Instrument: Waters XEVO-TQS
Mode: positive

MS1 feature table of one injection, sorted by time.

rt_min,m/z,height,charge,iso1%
13.80,234.655,1.9e6,-,-
13.80,260.577,1.6e6,-,-
13.80,231.263,1.6e6,-,-
13.80,228.894,1.5e6,-,-
13.80,158.809,1.5e6,-,-
13.80,276.962,1.4e6,-,-
13.80,169.434,1.4e6,-,-
13.80,431.791,1.2e6,-,-
13.80,223.966,1.1e6,-,-
13.85,169.370,4.1e6,-,-
13.85,181.915,3.5e6,-,-
13.85,260.833,2.6e6,-,-
13.85,192.667,2.1e6,-,-
13.85,235.871,1.8e6,-,-
13.85,363.625,1.6e6,-,-
13.85,431.919,1.2e6,-,-
13.85,192.859,1.1e6,-,-
13.85,337.383,9.9e5,-,-
13.90,169.946,2.5e6,-,-
13.90,314.149,2.4e6,-,-
13.90,201.116,1.9e6,-,-
13.90,164.505,1.9e6,-,-
13.90,150.040,1.8e6,-,-
13.90,234.719,1.7e6,-,-
13.90,312.293,1.7e6,-,-
13.90,197.980,1.7e6,-,-
13.90,347.816,1.6e6,-,-
13.90,228.062,1.5e6,-,-
13.90,97.684,1.4e6,-,-
13.90,98.836,1.4e6,-,-
13.90,170.586,1.3e6,-,-
13.90,223.006,1.0e6,-,-
13.96,169.498,2.0e6,-,-
13.96,176.794,1.9e6,-,-
13.96,168.217,1.8e6,-,-
13.96,293.796,1.7e6,-,-
13.96,136.151,1.4e6,-,-
13.96,172.058,1.3e6,-,-
13.96,313.381,1.3e6,-,-
13.96,233.759,1.2e6,-,-
13.96,293.411,1.1e6,-,-
14.01,278.754,2.8e6,-,-
14.01,160.857,2.6e6,-,-
14.01,164.697,2.3e6,-,-
14.01,167.897,2.0e6,-,-
14.01,177.114,1.9e6,-,-
14.01,159.001,1.7e6,-,-
14.01,225.886,1.5e6,-,-
14.01,276.770,1.4e6,-,-
14.01,197.660,1.3e6,-,-
14.01,97.876,1.3e6,-,-
14.01,318.885,1.3e6,-,-
14.01,276.514,1.2e6,-,-
14.01,193.243,1.2e6,-,-
14.01,189.147,1.1e6,-,-
14.01,275.170,1.0e6,-,-
14.06,78.738,3.2e6,-,-
14.06,174.618,3.0e6,-,-
14.06,79.058,2.6e6,-,-
14.06,278.690,2.0e6,-,-
14.06,118.421,1.4e6,-,-
14.06,432.111,1.4e6,-,-
14.06,99.220,1.1e6,-,-
14.06,197.852,1.0e6,-,-
14.06,135.831,1.0e6,-,-
14.06,348.008,9.3e5,-,-
14.06,188.507,8.3e5,-,-
14.12,160.729,3.5e6,-,-
14.12,164.825,2.3e6,-,-
14.12,312.229,2.1e6,-,-
14.12,293.924,1.7e6,-,-
14.12,98.068,1.6e6,-,-
14.12,160.665,1.6e6,-,-
14.12,408.237,1.6e6,-,-
14.12,312.933,1.6e6,-,-
14.12,262.881,1.5e6,-,-
14.12,120.534,1.5e6,-,-
14.12,97.940,1.4e6,-,-
14.12,189.019,1.4e6,-,-
14.12,200.668,1.4e6,-,-
14.12,188.827,1.3e6,-,-
14.12,150.616,1.2e6,-,-
14.12,197.916,1.2e6,-,-
14.12,263.009,1.1e6,-,-
14.12,118.934,1.1e6,-,-
14.12,182.107,1.0e6,-,-
14.12,235.679,9.0e5,-,-
14.17,364.137,1.8e6,-,-
14.17,363.689,1.7e6,-,-
14.17,346.024,1.6e6,-,-
14.22,160.921,2.1e6,-,-
14.22,151.128,1.6e6,-,-
14.22,165.209,1.5e6,-,-
14.22,227.614,1.2e6,-,-
14.33,345.832,1.3e6,-,-
14.33,345.768,8.5e5,-,-
14.38,208.861,1.3e6,-,-
14.38,288.995,1.2e6,-,-
14.38,262.753,1.0e6,-,-
14.38,235.039,9.6e5,-,-
14.43,228.958,1.3e6,-,-
14.43,160.793,1.3e6,-,-
14.43,359.913,1.2e6,-,-
14.43,287.011,1.0e6,-,-
14.43,430.126,8.9e5,-,-
14.43,289.187,7.6e5,-,-
14.48,359.081,3.3e6,-,-
14.48,358.825,2.3e6,-,-
14.48,358.697,2.3e6,-,-
14.48,359.017,2.2e6,-,-
14.48,161.177,2.1e6,-,-
14.48,359.145,2.1e6,-,-
14.48,231.711,1.8e6,-,-
14.48,385.771,1.6e6,-,-
14.48,227.998,1.6e6,-,-
14.48,429.550,1.4e6,-,-
14.48,358.505,1.4e6,-,-
14.48,359.977,1.2e6,-,-
14.48,264.801,9.1e5,-,-
14.48,278.562,8.7e5,-,-
14.48,160.537,7.8e5,-,-
14.54,358.889,2.2e6,-,-
14.54,385.899,2.1e6,-,-
14.54,429.806,1.5e6,-,-
14.54,358.633,1.5e6,-,-
14.54,430.062,1.5e6,-,-
14.54,430.190,1.4e6,-,-
14.54,358.569,1.4e6,-,-
14.54,228.190,1.3e6,-,-
14.54,430.254,1.2e6,-,-
14.54,429.678,1.0e6,-,-
14.54,361.129,8.8e5,-,-
14.54,232.287,8.1e5,-,-
14.59,231.007,8.6e6,-,-
14.59,230.878,8.2e6,-,-
14.59,231.327,4.2e6,-,-
14.59,231.263,4.1e6,-,-
14.59,358.953,2.4e6,-,-
14.59,358.761,2.3e6,-,-
14.59,231.391,1.7e6,-,-
14.59,232.159,1.2e6,-,-
14.59,429.998,1.2e6,-,-
14.59,231.903,1.1e6,-,-
14.59,228.638,9.7e5,-,-
14.59,228.702,9.3e5,-,-
14.59,386.219,8.2e5,-,-
14.64,230.942,8.5e6,-,-
14.64,231.070,8.3e6,-,-
14.64,230.686,8.2e6,-,-
14.64,230.814,8.2e6,-,-
14.64,231.134,8.2e6,-,-
14.64,230.750,8.2e6,-,-
14.64,231.199,7.2e6,-,-
14.64,230.622,6.2e6,-,-
14.64,230.558,5.8e6,-,-
14.64,230.494,4.7e6,-,-
14.64,117.525,2.1e6,-,-
14.64,385.579,2.0e6,-,-
14.64,385.963,1.6e6,-,-
14.64,230.430,1.6e6,-,-
14.64,359.209,1.6e6,-,-
14.64,231.839,1.6e6,-,-
14.64,287.075,1.3e6,-,-
14.64,232.031,1.3e6,-,-
14.64,301.732,1.1e6,-,-
14.64,278.690,9.2e5,-,-
14.64,385.707,9.0e5,-,-
14.64,286.691,8.3e5,-,-
14.64,314.981,8.1e5,-,-
14.64,429.934,8.1e5,-,-
14.70,250.656,1.1e6,-,-
14.75,359.273,2.0e6,-,-
14.75,250.848,1.5e6,-,-
14.75,385.835,1.3e6,-,-
14.75,250.784,1.3e6,-,-
14.75,288.099,9.7e5,-,-
14.75,314.661,9.5e5,-,-
14.75,231.583,9.2e5,-,-
14.91,441.071,6.1e6,-,-
14.91,441.199,5.9e6,-,-
14.91,385.067,5.0e6,-,-
14.91,456.881,4.5e6,-,-
14.91,384.939,4.3e6,-,-
14.91,384.875,3.8e6,-,-
14.91,386.027,3.0e6,-,-
14.91,385.387,2.9e6,-,-
14.96,148.824,8.5e6,-,-
14.96,371.114,8.2e6,-,-
14.96,148.888,8.0e6,-,-
14.96,399.980,7.8e6,-,-
14.96,149.080,7.7e6,-,-
14.96,399.404,7.5e6,-,-
14.96,457.137,4.1e6,-,-
14.96,279.202,4.0e6,-,-
14.96,382.891,3.8e6,-,-
14.96,149.272,3.6e6,-,-
14.96,392.747,2.7e6,-,-
14.96,301.092,2.4e6,-,-
14.96,485.107,2.1e6,-,-
15.01,316.133,5.4e6,-,-
15.01,315.941,4.9e6,-,-
15.01,316.069,4.6e6,-,-
15.01,315.749,4.6e6,-,-
15.01,315.813,4.1e6,-,-
15.01,316.005,4.0e6,-,-
15.01,316.197,3.6e6,-,-
15.01,315.685,3.0e6,-,-
15.01,227.934,2.8e6,-,-
15.06,258.017,5.3e6,-,-
15.06,258.401,4.1e6,-,-
15.06,373.866,3.2e6,-,-
15.06,374.314,3.1e6,-,-
15.06,374.186,3.0e6,-,-
15.06,374.442,2.4e6,-,-
15.06,374.122,2.0e6,-,-
15.06,373.738,1.7e6,-,-
15.12,391.339,9.3e6,-,-
15.12,391.403,6.9e6,-,-
15.12,413.933,3.3e6,-,-
15.12,391.915,3.3e6,-,-
15.12,392.043,2.9e6,-,-
15.12,373.994,2.3e6,-,-
15.12,250.784,1.9e6,-,-
15.12,224.158,1.8e6,-,-
15.12,428.846,1.8e6,-,-
15.17,252.704,2.2e6,-,-
15.17,250.528,1.5e6,-,-
15.22,252.576,1.8e6,-,-
15.28,202.332,2.7e6,-,-
15.28,201.884,2.6e6,-,-
15.28,250.656,2.5e6,-,-
15.28,250.592,2.2e6,-,-
15.28,140.119,1.7e6,-,-
15.33,305.380,8.9e6,-,-
15.33,304.804,7.0e6,-,-
15.33,304.612,6.6e6,-,-
15.33,305.508,5.4e6,-,-
15.33,334.567,5.4e6,-,-
15.33,240.159,5.3e6,-,-
15.33,240.095,5.1e6,-,-
15.33,239.903,4.9e6,-,-
15.33,240.223,4.5e6,-,-
15.33,239.967,4.3e6,-,-
15.33,240.351,3.7e6,-,-
15.33,239.711,3.5e6,-,-
15.33,239.839,3.2e6,-,-
15.33,269.474,3.1e6,-,-
15.33,402.220,3.0e6,-,-
15.33,239.775,3.0e6,-,-
15.33,374.250,2.8e6,-,-
15.33,240.031,2.8e6,-,-
15.33,162.201,2.4e6,-,-
15.33,326.054,2.4e6,-,-
15.33,250.976,2.3e6,-,-
15.33,346.216,2.2e6,-,-
15.33,250.720,2.0e6,-,-
15.33,358.505,1.9e6,-,-
15.33,358.249,1.9e6,-,-
15.33,362.729,1.5e6,-,-
15.38,721.094,9.4e6,-,-
15.38,304.868,9.2e6,-,-
15.38,305.188,9.0e6,-,-
15.38,721.350,9.0e6,-,-
15.38,362.473,8.8e6,-,-
15.38,305.316,7.8e6,-,-
15.38,721.222,7.7e6,-,-
15.38,305.444,7.4e6,-,-
15.38,720.966,7.0e6,-,-
15.38,721.414,7.0e6,-,-
15.38,720.902,6.7e6,-,-
15.38,304.932,6.7e6,-,-
15.38,304.740,6.4e6,-,-
15.38,663.233,6.3e6,-,-
15.38,720.838,6.0e6,-,-
15.38,304.676,5.9e6,-,-
15.38,362.537,5.7e6,-,-
15.38,720.774,5.6e6,-,-
15.38,663.105,5.5e6,-,-
15.38,722.054,5.3e6,-,-
15.38,388.075,5.1e6,-,-
15.38,722.118,5.1e6,-,-
15.38,663.297,4.3e6,-,-
15.38,722.182,4.1e6,-,-
15.38,240.287,4.0e6,-,-
15.38,339.431,3.9e6,-,-
15.38,388.459,3.9e6,-,-
15.38,334.631,3.8e6,-,-
15.38,267.937,3.8e6,-,-
15.38,387.819,3.7e6,-,-
15.38,721.542,3.6e6,-,-
15.38,362.601,3.5e6,-,-
15.38,268.129,3.5e6,-,-
15.38,267.873,3.4e6,-,-
15.38,268.001,3.1e6,-,-
15.38,326.246,2.8e6,-,-
15.38,305.572,2.8e6,-,-
15.38,268.193,2.8e6,-,-
15.38,402.284,2.6e6,-,-
15.38,401.900,2.6e6,-,-
15.38,402.348,2.5e6,-,-
15.38,402.028,2.5e6,-,-
15.38,362.665,2.5e6,-,-
15.38,722.438,2.4e6,-,-
15.38,358.313,2.4e6,-,-
15.38,123.990,2.4e6,-,-
15.38,240.415,2.4e6,-,-
15.38,326.438,2.3e6,-,-
15.38,335.143,2.2e6,-,-
15.38,201.820,2.1e6,-,-
15.38,326.310,2.1e6,-,-
15.38,401.772,2.1e6,-,-
15.38,326.182,2.0e6,-,-
15.38,268.321,2.0e6,-,-
15.38,201.692,2.0e6,-,-
15.38,357.993,1.9e6,-,-
15.38,358.441,1.7e6,-,-
15.38,164.185,1.6e6,-,-
15.43,338.471,8.7e6,-,-
15.43,459.377,8.5e6,-,-
15.43,721.030,7.5e6,-,-
15.43,338.535,7.1e6,-,-
15.43,458.673,6.9e6,-,-
15.43,458.993,6.8e6,-,-
15.43,458.737,6.3e6,-,-
15.43,458.865,6.1e6,-,-
15.43,457.713,5.7e6,-,-
15.43,388.267,5.3e6,-,-
15.43,459.569,4.6e6,-,-
15.43,388.011,4.5e6,-,-
15.43,388.395,3.8e6,-,-
15.43,388.203,3.8e6,-,-
15.43,338.983,3.8e6,-,-
15.43,722.310,3.8e6,-,-
15.43,388.331,3.5e6,-,-
15.43,339.111,3.5e6,-,-
15.43,388.139,3.5e6,-,-
15.43,721.606,3.4e6,-,-
15.43,387.947,3.4e6,-,-
15.43,387.883,3.2e6,-,-
15.43,313.957,2.4e6,-,-
15.43,161.625,2.3e6,-,-
15.43,252.960,2.3e6,-,-
15.43,664.065,2.3e6,-,-
15.43,314.085,2.0e6,-,-
15.43,339.559,2.0e6,-,-
15.43,144.984,1.6e6,-,-
15.43,314.213,1.6e6,-,-
15.43,163.929,1.4e6,-,-
15.43,165.145,1.4e6,-,-
15.49,459.057,8.2e6,-,-
15.49,459.313,7.9e6,-,-
15.49,459.121,7.1e6,-,-
15.49,458.929,6.8e6,-,-
15.49,459.185,6.8e6,-,-
15.49,459.249,6.1e6,-,-
15.49,458.801,5.7e6,-,-
15.49,459.441,5.2e6,-,-
15.49,459.505,5.0e6,-,-
15.49,339.047,3.9e6,-,-
15.49,338.791,3.2e6,-,-
15.49,202.012,3.2e6,-,-
15.49,202.076,3.2e6,-,-
15.49,202.204,3.1e6,-,-
15.49,202.268,2.5e6,-,-
15.49,387.755,2.4e6,-,-
15.49,123.926,2.1e6,-,-
15.49,314.149,2.0e6,-,-
15.49,124.182,2.0e6,-,-
15.49,145.048,1.7e6,-,-
15.49,388.587,1.6e6,-,-
15.49,59.857,1.5e6,-,-
15.54,337.767,9.3e6,-,-
15.54,486.195,8.8e6,-,-
15.54,486.387,8.2e6,-,-
15.54,486.259,7.9e6,-,-
15.54,486.067,7.0e6,-,-
15.54,486.451,6.9e6,-,-
15.54,485.875,6.7e6,-,-
15.54,486.515,5.5e6,-,-
15.54,485.811,5.5e6,-,-
15.54,339.303,5.2e6,-,-
15.54,485.747,4.9e6,-,-
15.54,486.579,4.7e6,-,-
15.54,338.599,4.4e6,-,-
15.54,339.239,4.3e6,-,-
15.54,486.643,4.3e6,-,-
15.54,487.219,4.1e6,-,-
15.54,338.919,3.9e6,-,-
15.54,339.367,3.9e6,-,-
15.54,486.771,3.8e6,-,-
15.54,487.411,3.6e6,-,-
15.54,338.727,3.3e6,-,-
15.54,338.855,3.2e6,-,-
15.54,339.175,3.2e6,-,-
15.54,339.495,3.1e6,-,-
15.54,201.948,2.9e6,-,-
15.54,487.347,2.8e6,-,-
15.54,486.963,2.7e6,-,-
15.54,253.024,2.1e6,-,-
15.54,201.628,1.9e6,-,-
